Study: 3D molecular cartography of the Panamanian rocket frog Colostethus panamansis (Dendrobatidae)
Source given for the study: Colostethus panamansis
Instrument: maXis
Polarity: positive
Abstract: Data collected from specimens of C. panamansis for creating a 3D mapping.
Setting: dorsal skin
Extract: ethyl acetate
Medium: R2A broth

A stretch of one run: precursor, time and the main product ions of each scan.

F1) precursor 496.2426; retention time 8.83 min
{{266.111, 100} {351.201, 100} {183.148, 85} {183.078, 37} {238.118, 19} {267.115, 18} {352.206, 16} {184.156, 15} {328.221, 14} {211.148, 10} {231.164, 8} {319.098, 7} {320.104, 6} {334.158, 5} {286.998, 5} {377.145, 5} {184.077, 5} {372.745, 5} {209.125, 5} {353.834, 4} {133.076, 4} {169.063, 4} {286.891, 4} {494.205, 4} {424.253, 4} {154.074, 4} {175.908, 4} {356.095, 4}}

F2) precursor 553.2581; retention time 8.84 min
{{230.112, 100} {213.087, 17} {231.118, 15} {133.061, 12} {245.132, 4} {343.197, 3} {183.112, 3} {452.162, 3} {212.096, 3} {214.092, 2} {326.102, 2} {324.186, 2} {198.131, 2} {159.096, 2}}

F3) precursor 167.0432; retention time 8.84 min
{{151.024, 100} {133.015, 27} {134.010, 22} {149.046, 18} {103.055, 10} {107.048, 10} {152.032, 9} {121.959, 8} {106.064, 6} {102.973, 6} {152.095, 6} {153.022, 6} {132.001, 5} {140.126, 5}}

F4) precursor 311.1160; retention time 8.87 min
{{136.075, 100} {120.080, 65} {107.050, 43} {238.123, 30} {119.047, 13} {205.097, 12} {146.060, 11} {147.042, 10} {114.040, 10} {303.123, 9} {137.077, 9} {177.102, 8} {211.144, 8} {113.035, 8} {120.051, 7} {283.143, 6} {130.062, 6} {135.070, 5} {108.057, 5} {134.059, 4} {239.125, 4} {144.081, 4} {304.125, 3} {121.067, 3} {182.097, 3} {136.114, 3} {110.050, 3} {144.064, 3}}

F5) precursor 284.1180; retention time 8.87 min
{{130.064, 100} {131.069, 17} {159.091, 15} {132.080, 9} {132.066, 7} {252.926, 7} {207.898, 5} {153.070, 5} {151.077, 4} {183.148, 4} {120.982, 4} {159.118, 4} {205.140, 4} {123.085, 4} {247.142, 3} {213.041, 3} {208.124, 3} {105.068, 3} {128.072, 3} {125.067, 3} {167.144, 3} {191.023, 3} {199.045, 3} {192.027, 3} {260.955, 3} {240.938, 3} {194.047, 3} {241.998, 3}}

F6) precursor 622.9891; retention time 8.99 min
{{540.006, 100} {477.989, 43} {558.017, 31} {475.993, 25} {393.968, 23} {455.985, 21} {413.975, 16} {415.972, 14} {331.954, 13} {541.007, 12} {351.961, 11} {289.942, 7} {478.988, 7} {457.983, 6} {287.947, 6} {269.936, 6} {373.963, 5} {353.955, 5} {125.991, 5} {333.948, 5} {329.962, 5} {349.972, 4} {291.937, 4} {414.966, 4}}

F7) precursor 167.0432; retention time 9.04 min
{{151.024, 100} {133.014, 31} {153.021, 16} {134.015, 15} {135.010, 11} {152.021, 11} {123.081, 6} {114.953, 5} {120.975, 5} {134.993, 5} {124.083, 5} {121.083, 4} {150.980, 4} {134.058, 4} {139.124, 4}}

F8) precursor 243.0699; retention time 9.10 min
{{172.087, 100} {216.077, 87} {198.065, 62} {170.071, 20} {200.081, 14} {173.088, 13} {217.080, 13} {199.066, 10} {145.075, 6} {141.103, 5} {157.071, 5} {197.080, 5} {190.099, 5} {171.073, 4} {197.125, 4} {169.132, 3} {118.063, 3} {130.066, 3} {182.076, 2} {161.049, 2} {119.086, 2}}

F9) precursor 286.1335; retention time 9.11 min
{{130.065, 100} {267.086, 21} {131.070, 13} {196.085, 6} {224.077, 4} {220.063, 4} {132.080, 3} {248.833, 3} {187.001, 3} {135.081, 3} {118.064, 3} {171.011, 3} {140.009, 3} {264.086, 3} {160.988, 3} {155.107, 3} {215.136, 3} {170.069, 3} {167.970, 3} {132.176, 3} {239.121, 3} {144.079, 2} {193.133, 2} {122.086, 2} {195.132, 2} {268.082, 2} {181.065, 2} {209.108, 2}}

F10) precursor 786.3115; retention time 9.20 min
{{229.153, 100} {213.086, 61} {487.184, 34} {284.122, 30} {488.181, 22} {512.272, 19} {230.153, 14} {256.122, 13} {112.085, 10} {270.148, 10} {558.211, 9} {296.153, 9} {560.228, 8} {378.200, 8} {401.187, 8} {476.255, 7} {234.083, 7} {622.021, 7} {592.703, 7} {424.214, 7} {153.090, 7} {211.117, 7} {643.141, 7} {641.344, 6} {734.120, 6} {712.036, 6} {575.441, 6} {466.378, 6}}

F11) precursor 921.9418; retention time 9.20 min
{{622.028, 100} {233.180, 98} {743.635, 94} {400.178, 93} {173.098, 90} {414.052, 90} {656.880, 86} {165.083, 84} {648.114, 84} {840.337, 83} {700.003, 82} {244.121, 81} {378.206, 81} {823.681, 80} {702.142, 79} {562.075, 79} {386.229, 76} {585.072, 73} {657.062, 73} {758.187, 73} {188.104, 71} {567.202, 70} {618.959, 70} {154.053, 69} {514.239, 69} {904.062, 69} {905.357, 69} {678.004, 68}}

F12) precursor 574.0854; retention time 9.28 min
{{136.060, 100} {572.304, 14} {475.262, 13} {343.976, 10} {97.028, 10} {257.095, 9} {431.191, 9} {304.131, 9} {409.125, 9} {138.063, 8} {199.176, 8} {268.112, 8} {98.099, 8} {362.104, 8} {389.323, 8} {217.125, 8} {227.066, 8} {249.109, 8} {165.053, 8} {267.069, 8} {273.124, 8} {136.921, 8} {430.168, 8} {293.171, 8} {272.159, 8} {471.044, 8} {213.155, 7} {360.161, 7}}

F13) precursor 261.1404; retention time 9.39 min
{{120.081, 100} {188.144, 49} {189.146, 11} {233.164, 11} {103.054, 9} {216.143, 9} {105.071, 9} {121.084, 9} {113.035, 6} {114.094, 5} {132.078, 5} {170.107, 4} {153.126, 4} {114.042, 4} {159.099, 4} {115.097, 4} {130.063, 3} {132.052, 3} {118.063, 3} {131.069, 3} {138.094, 2} {119.078, 2} {120.124, 2} {172.127, 2} {110.062, 2} {129.070, 2} {191.123, 2} {161.018, 2}}

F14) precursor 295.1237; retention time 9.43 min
{{120.080, 100} {222.126, 34} {113.035, 20} {121.084, 18} {130.063, 12} {131.072, 7} {103.055, 6} {204.090, 6} {223.136, 6} {267.153, 5} {148.075, 4} {268.151, 4} {205.099, 4} {235.119, 3} {233.093, 3} {210.235, 3} {117.071, 2} {269.188, 2} {223.088, 2} {212.865, 2} {166.085, 2} {146.058, 2} {125.072, 2} {259.078, 2} {186.087, 2} {191.079, 2}}

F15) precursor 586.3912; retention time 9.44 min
{{235.119, 100} {558.013, 50} {237.128, 13} {342.161, 12} {568.431, 12} {136.079, 12} {229.156, 12} {506.860, 11} {360.178, 11} {584.301, 11} {307.116, 10} {100.113, 10} {341.153, 10} {224.095, 9} {568.289, 9} {571.401, 9} {461.188, 9} {110.074, 9} {309.192, 9} {351.099, 9} {220.105, 9} {194.168, 8} {175.036, 8} {517.395, 8} {221.113, 8} {569.440, 8} {428.178, 8} {113.092, 8}}

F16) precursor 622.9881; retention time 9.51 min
{{540.005, 100} {477.988, 35} {558.017, 33} {475.993, 23} {393.971, 20} {455.988, 16} {413.975, 12} {415.972, 11} {331.952, 10} {351.957, 9} {541.013, 9} {457.980, 8} {333.947, 5} {289.946, 5} {353.956, 5} {395.966, 4}}

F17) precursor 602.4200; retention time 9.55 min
{{251.151, 100} {585.433, 16} {252.147, 13} {166.061, 9} {461.385, 9} {360.188, 8} {260.018, 6} {212.207, 5} {173.019, 5} {377.141, 5} {197.074, 5} {291.022, 5} {249.027, 5} {269.133, 5} {348.145, 5} {250.047, 5} {473.972, 5} {407.244, 5} {123.123, 5} {394.214, 5} {541.209, 5} {258.104, 4} {574.478, 4} {160.991, 4} {335.181, 4} {375.924, 4} {293.181, 4} {584.258, 4}}

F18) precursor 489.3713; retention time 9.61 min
{{444.351, 100} {445.351, 36} {446.351, 12} {241.038, 10} {426.342, 9} {150.101, 8} {103.121, 8} {195.033, 8} {253.087, 8} {123.059, 8} {290.148, 8} {343.035, 7} {454.196, 7} {239.095, 7} {217.079, 7} {108.048, 6} {135.081, 6} {174.910, 6} {140.065, 6} {313.697, 6} {147.045, 6} {161.102, 6} {169.002, 6} {469.379, 6} {180.108, 6} {427.201, 6} {474.361, 6} {240.045, 6}}

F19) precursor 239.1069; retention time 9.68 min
{{220.076, 100} {192.080, 45} {210.091, 42} {221.078, 42} {165.070, 31} {211.093, 15} {132.040, 14} {202.062, 14} {190.071, 13} {191.081, 12} {183.079, 11} {188.008, 10} {193.084, 10} {95.050, 9} {117.056, 9} {158.054, 9} {225.041, 8} {101.072, 8} {222.038, 8} {149.066, 8} {178.044, 8} {169.037, 7} {167.073, 7} {220.040, 7} {195.034, 6} {182.059, 6} {177.016, 6} {159.011, 6}}

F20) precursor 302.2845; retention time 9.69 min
{{164.089, 100} {300.259, 75} {187.046, 62} {206.080, 60} {284.297, 55} {183.095, 53} {207.150, 51} {284.237, 43} {161.094, 42} {136.114, 40} {158.925, 38} {160.071, 37} {258.114, 35} {287.077, 34} {289.055, 33} {160.992, 30} {195.032, 30} {255.133, 30} {180.990, 29}}

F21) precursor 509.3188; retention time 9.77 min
{{266.173, 100} {267.169, 23} {281.074, 10} {205.093, 10} {149.132, 9} {300.134, 8} {202.016, 8} {221.088, 8} {362.138, 8} {169.094, 8} {267.117, 7} {483.070, 7} {313.185, 7} {197.098, 7} {275.034, 7} {441.300, 7} {202.923, 6} {204.119, 6} {297.145, 6} {265.146, 6} {281.997, 6} {183.071, 6} {447.136, 6} {230.957, 6} {312.109, 6} {335.149, 6} {342.144, 6} {198.169, 6}}

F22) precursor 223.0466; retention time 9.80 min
{{207.032, 100} {177.135, 61} {152.114, 47} {191.001, 46} {119.081, 43} {209.010, 43} {114.951, 40} {208.029, 38} {107.088, 37} {159.985, 36} {165.038, 36} {126.090, 35} {95.113, 32} {192.004, 29} {166.085, 27} {161.057, 26} {165.019, 26} {156.172, 25}}

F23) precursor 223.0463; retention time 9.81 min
{{120.080, 100} {209.015, 91} {190.999, 71} {103.058, 67} {169.040, 64} {207.033, 51} {101.940, 51} {171.011, 45} {212.002, 37} {120.112, 34} {149.100, 34} {208.041, 33} {189.020, 30} {123.067, 28} {194.992, 28} {164.949, 27} {208.072, 27} {164.117, 27} {178.028, 25}}

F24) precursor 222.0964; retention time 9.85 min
{{120.082, 100} {207.031, 34} {103.054, 18} {191.017, 15} {191.004, 14} {161.885, 14} {148.073, 9} {205.097, 9} {209.010, 9} {172.061, 9} {115.007, 8} {170.111, 8} {169.036, 8} {162.087, 8} {217.999, 7} {151.025, 7} {203.032, 7} {121.084, 7} {206.075, 7} {166.087, 6} {107.055, 6}}

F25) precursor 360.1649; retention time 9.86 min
{{188.070, 100} {146.059, 34} {159.092, 14} {189.075, 13} {128.108, 12} {144.081, 12} {170.059, 11} {206.097, 5} {267.998, 4} {96.958, 3} {160.100, 3} {195.144, 3} {308.203, 3} {213.080, 3} {178.095, 3} {187.084, 3} {182.085, 3} {320.189, 3} {149.057, 3} {174.099, 2} {167.070, 2} {339.095, 2} {103.123, 2} {132.080, 2} {207.095, 2} {298.125, 2} {193.038, 2} {290.183, 2}}

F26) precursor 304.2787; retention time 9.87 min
{{212.235, 100} {213.245, 17} {287.082, 9} {268.089, 8} {134.070, 7} {104.051, 7} {218.065, 7} {171.105, 6} {277.134, 6} {201.109, 6} {159.143, 6} {192.003, 6} {195.083, 6} {192.104, 6} {175.015, 6} {209.039, 6} {101.059, 5} {162.040, 5} {123.121, 5} {95.079, 5} {143.085, 5} {244.077, 5} {144.037, 5} {243.208, 5} {202.022, 5} {137.096, 4} {227.109, 4} {169.103, 4}}

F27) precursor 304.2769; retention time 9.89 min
{{212.236, 100} {144.045, 26} {119.089, 10} {213.237, 10} {270.973, 9} {158.033, 8} {141.099, 7} {302.283, 7} {287.121, 6} {287.163, 6} {193.158, 6} {146.094, 6} {145.029, 6} {146.048, 6} {170.026, 6} {192.099, 5} {236.011, 5} {165.094, 5} {163.111, 5} {188.071, 5} {218.091, 5} {150.051, 5} {229.968, 5} {209.030, 5} {95.003, 5} {239.096, 5} {123.083, 5} {165.992, 5}}

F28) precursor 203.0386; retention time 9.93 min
{{186.048, 100} {185.040, 77} {187.050, 16} {109.009, 9} {125.010, 7} {184.033, 7} {154.076, 5} {97.011, 5} {188.043, 4} {127.005, 3} {126.005, 3} {167.089, 3} {185.926, 3} {152.019, 3} {153.070, 3} {167.918, 2} {141.129, 2} {201.003, 2} {160.029, 2} {132.959, 2} {151.159, 2}}

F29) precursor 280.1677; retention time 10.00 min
{{123.079, 100} {109.103, 94} {111.089, 88} {163.982, 83} {144.088, 80} {167.078, 78} {124.035, 77} {262.179, 77} {262.075, 74} {204.041, 69} {151.862, 66} {194.167, 63}}

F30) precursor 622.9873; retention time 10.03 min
{{540.005, 100} {477.989, 42} {558.016, 33} {393.970, 30} {475.994, 26} {455.989, 18} {413.975, 18} {415.972, 16} {331.952, 14} {351.959, 10} {541.008, 8} {478.988, 6} {311.945, 6} {289.944, 5} {457.982, 5} {353.955, 5} {287.946, 5} {292.924, 5}}

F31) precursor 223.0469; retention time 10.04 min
{{209.006, 100} {207.028, 96} {191.000, 73} {129.069, 31} {106.030, 27} {151.024, 25} {216.964, 25} {181.985, 25} {159.041, 24} {150.103, 24} {155.973, 23} {196.972, 23}}

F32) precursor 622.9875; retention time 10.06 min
{{540.006, 100} {477.990, 34} {558.016, 29} {393.970, 19} {475.996, 17} {455.987, 17} {331.954, 13} {413.975, 12} {415.974, 12} {541.008, 11} {351.958, 11} {373.967, 6} {289.942, 5} {353.957, 5} {269.937, 5} {333.948, 5} {349.962, 4} {478.987, 4} {395.969, 4} {457.983, 4} {291.937, 4} {287.948, 4}}

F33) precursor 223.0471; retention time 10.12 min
{{209.010, 100} {207.032, 79} {210.012, 63} {191.003, 62} {208.032, 49} {192.000, 25} {198.954, 23} {110.065, 23} {121.101, 21} {206.997, 17} {183.076, 17} {151.025, 17} {177.953, 16} {221.072, 15} {193.100, 15} {210.043, 14} {179.059, 14} {188.979, 14} {178.969, 13} {170.030, 13} {151.117, 13} {171.020, 13} {206.085, 12} {149.097, 12} {118.938, 11}}

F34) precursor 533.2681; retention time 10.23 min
{{289.140, 100} {267.164, 15} {281.188, 12} {290.132, 11} {195.028, 10} {277.146, 10} {239.133, 8} {314.171, 7} {332.056, 7} {465.826, 7} {289.079, 7} {291.153, 7} {346.090, 7} {290.190, 7} {250.176, 6} {488.236, 6} {284.171, 6} {502.048, 6} {366.178, 6} {265.039, 6} {302.110, 6} {352.031, 6} {516.227, 6} {237.149, 5} {152.055, 5} {229.048, 5} {237.199, 5} {240.042, 5}}

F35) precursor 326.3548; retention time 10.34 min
{{310.307, 100} {186.223, 43} {207.102, 17} {311.315, 15} {187.225, 13} {174.097, 13} {318.270, 11} {189.091, 10} {131.103, 10} {191.030, 10} {247.168, 10} {191.123, 9} {243.105, 9} {184.989, 9} {157.017, 8} {227.973, 8} {105.070, 8} {108.059, 8} {187.035, 8} {310.112, 8} {310.350, 8} {187.106, 7} {112.076, 7} {266.125, 7} {267.114, 7} {147.062, 7} {250.020, 7} {153.070, 7}}

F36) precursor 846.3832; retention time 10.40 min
{{437.191, 100} {415.212, 36} {119.085, 30} {281.138, 16} {438.200, 15} {135.079, 14} {282.142, 7} {107.083, 7} {416.208, 6} {135.113, 4} {475.151, 4} {500.223, 4} {145.992, 4} {587.556, 4} {261.007, 4} {671.164, 4} {437.130, 4} {536.981, 4} {585.141, 4} {180.069, 4} {662.180, 4} {120.087, 3} {208.889, 3} {624.927, 3} {806.134, 3} {227.212, 3} {237.109, 3} {316.118, 3}}

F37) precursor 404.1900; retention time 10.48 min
{{331.130, 100} {175.015, 55} {275.064, 21} {387.190, 14} {332.138, 13} {231.077, 10} {176.020, 5} {388.190, 5} {193.024, 5} {227.050, 3} {171.011, 3} {309.042, 3} {181.028, 3} {308.981, 2} {147.081, 2} {389.197, 2} {233.165, 2}}

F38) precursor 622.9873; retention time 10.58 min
{{540.005, 100} {558.016, 43} {477.990, 41} {475.993, 21} {331.954, 21} {393.969, 20} {413.977, 19} {455.985, 17} {437.190, 15} {415.972, 12} {541.005, 12} {351.960, 10} {287.947, 9} {457.977, 8} {353.955, 7} {438.194, 7} {290.930, 6} {289.942, 6} {125.990, 6} {395.961, 6} {311.946, 5} {285.949, 4}}

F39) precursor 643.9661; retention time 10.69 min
{{437.194, 100} {438.195, 31} {95.050, 7} {286.194, 7} {361.155, 7} {439.199, 6} {395.261, 6} {161.046, 6} {109.103, 6} {230.018, 6} {369.250, 6} {641.408, 5} {172.976, 5} {219.100, 5} {295.105, 5} {239.126, 5} {373.243, 5} {192.983, 5} {303.123, 5} {263.127, 5} {135.078, 5} {162.022, 5} {308.133, 5} {177.108, 5} {341.144, 5} {269.096, 5} {581.037, 5} {317.125, 4}}

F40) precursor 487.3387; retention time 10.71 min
{{136.061, 100} {137.063, 19} {137.045, 17} {119.084, 15} {123.118, 9} {335.297, 8} {444.349, 7} {352.328, 7} {135.114, 6} {470.353, 6} {197.121, 6} {135.090, 5} {149.129, 5} {107.089, 5} {300.193, 4} {142.121, 4} {265.254, 4} {387.290, 4} {260.066, 4} {101.070, 4} {111.082, 4} {138.133, 3} {173.082, 3} {485.238, 3} {128.006, 3} {131.031, 3} {161.129, 3} {440.235, 3}}

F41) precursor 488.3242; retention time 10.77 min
{{137.045, 100} {471.332, 50} {136.061, 22} {472.338, 18} {444.345, 13} {95.088, 6} {109.101, 6} {446.343, 5} {226.180, 5} {161.129, 5} {335.296, 4} {443.334, 4} {446.515, 3} {445.096, 3} {138.126, 3} {123.084, 3} {138.049, 3} {138.024, 3} {189.087, 3} {181.122, 3} {473.737, 3} {104.074, 3} {137.004, 3} {153.040, 3} {473.338, 3} {165.021, 3} {198.994, 3} {123.056, 3}}

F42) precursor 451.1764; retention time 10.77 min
{{281.158, 100} {449.260, 82} {241.132, 76} {225.144, 68} {448.289, 62} {119.050, 62} {387.172, 61} {228.194, 59} {377.719, 58} {375.190, 56} {224.089, 53} {129.102, 52} {234.190, 49} {379.282, 49} {291.121, 47} {392.253, 47} {280.156, 47} {269.140, 46} {295.924, 46} {338.238, 46} {209.028, 44} {199.087, 43} {236.093, 43} {345.228, 43} {342.918, 41} {449.142, 40} {294.166, 40}}

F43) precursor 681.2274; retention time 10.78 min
{{437.186, 100} {451.208, 51} {591.276, 50} {99.081, 41} {336.224, 39} {635.268, 35} {367.201, 35} {545.280, 30} {237.031, 29} {316.244, 28} {338.102, 27} {352.927, 27} {149.092, 26} {251.085, 26} {493.387, 25} {337.114, 25} {211.085, 25} {249.111, 24} {624.176, 24} {438.199, 24} {289.073, 24} {221.921, 23} {377.323, 23} {407.200, 23} {622.036, 23} {521.489, 23} {298.174, 23} {302.181, 23}}

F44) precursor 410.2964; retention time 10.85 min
{{408.302, 100} {171.021, 49} {121.060, 32} {365.230, 32} {189.004, 30} {167.049, 30} {174.978, 30} {238.135, 30} {351.295, 29} {263.199, 28} {242.028, 27} {328.313, 27} {152.993, 27} {123.954, 26} {154.118, 26} {307.157, 25} {136.071, 25} {210.146, 25} {301.056, 25} {96.998, 24} {225.088, 24} {231.094, 24} {349.319, 23} {319.781, 23} {249.025, 23} {267.123, 22} {186.054, 22} {141.095, 22}}

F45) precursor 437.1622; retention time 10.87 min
{{303.121, 100} {389.190, 67} {390.175, 56} {434.250, 49} {435.277, 44} {379.328, 44} {313.044, 39} {174.097, 38} {303.207, 38} {310.069, 38} {156.961, 37} {295.074, 37} {140.974, 36} {403.247, 35} {129.071, 34} {211.030, 34} {316.926, 34} {150.095, 34} {271.872, 34} {153.089, 31} {339.789, 31} {137.093, 30} {172.989, 30} {283.233, 30} {390.230, 29} {183.012, 29} {182.177, 28} {137.071, 28}}

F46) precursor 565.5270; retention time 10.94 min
{{282.280, 100} {310.308, 70} {283.283, 17} {299.306, 16} {281.293, 14} {309.326, 12} {563.390, 9} {168.081, 9} {327.334, 8} {437.192, 8} {297.147, 7} {353.062, 7} {300.318, 6} {221.169, 6} {221.196, 6} {183.063, 6} {351.059, 6} {243.151, 6} {218.918, 6} {311.325, 6} {563.274, 6} {261.145, 5} {235.100, 5} {368.993, 5} {520.242, 5} {130.062, 5} {233.125, 5} {407.030, 5}}

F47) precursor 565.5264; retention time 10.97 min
{{310.308, 100} {282.278, 85} {283.278, 20} {299.304, 19} {311.313, 18} {327.334, 15} {309.327, 15} {328.339, 8} {96.996, 7} {211.147, 7} {130.060, 6} {406.159, 6} {563.366, 6} {143.068, 6} {166.996, 6} {319.183, 5} {175.070, 5} {313.283, 5} {402.230, 5} {105.062, 5} {259.161, 5} {337.105, 5} {123.040, 5} {261.220, 5} {509.332, 5} {226.177, 5} {354.080, 4} {182.980, 4}}

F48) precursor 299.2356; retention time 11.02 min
{{97.104, 100} {95.049, 89} {97.031, 81} {152.114, 79} {165.021, 77} {223.207, 76} {98.981, 68} {137.102, 66} {197.082, 65} {281.043, 65} {269.990, 63} {177.160, 63} {123.078, 62} {279.236, 62} {283.329, 62} {262.090, 60} {281.119, 58} {161.112, 56} {187.145, 55} {252.984, 54} {273.095, 51} {109.099, 50} {189.166, 49} {146.971, 48} {147.115, 48} {269.119, 48}}

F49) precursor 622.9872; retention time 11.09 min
{{540.005, 100} {477.990, 32} {455.987, 26} {393.968, 26} {558.017, 26} {413.979, 24} {475.989, 24} {331.952, 14} {415.968, 13} {541.010, 10} {333.950, 9} {457.988, 9} {353.961, 9} {351.962, 8} {289.939, 7} {269.938, 7} {311.948, 6} {478.990, 5} {291.939, 5} {414.975, 5} {559.020, 4} {416.969, 4} {292.923, 4} {290.930, 4} {332.940, 4}}

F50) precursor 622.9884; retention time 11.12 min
{{540.005, 100} {477.989, 43} {558.016, 35} {455.988, 27} {393.971, 24} {475.989, 22} {415.974, 14} {351.961, 13} {413.977, 12} {541.004, 11} {478.987, 8} {331.957, 7} {559.020, 6} {457.983, 5} {287.947, 5} {248.980, 5} {349.964, 5} {291.939, 5} {353.956, 5} {494.002, 5} {309.954, 5} {520.009, 4} {602.028, 4} {125.995, 4} {352.944, 4}}

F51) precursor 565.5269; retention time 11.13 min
{{282.278, 100} {310.309, 63} {311.314, 20} {299.302, 15} {309.323, 13} {327.332, 8} {281.211, 6} {281.297, 6} {328.337, 6} {477.216, 5} {283.289, 5} {343.229, 4} {470.321, 4} {349.192, 3} {439.239, 3} {243.144, 3} {437.915, 3} {282.117, 3} {563.603, 3} {375.291, 3} {252.103, 3} {167.072, 3} {168.064, 3} {168.097, 3} {299.160, 3} {301.108, 3} {323.135, 3} {363.171, 3}}
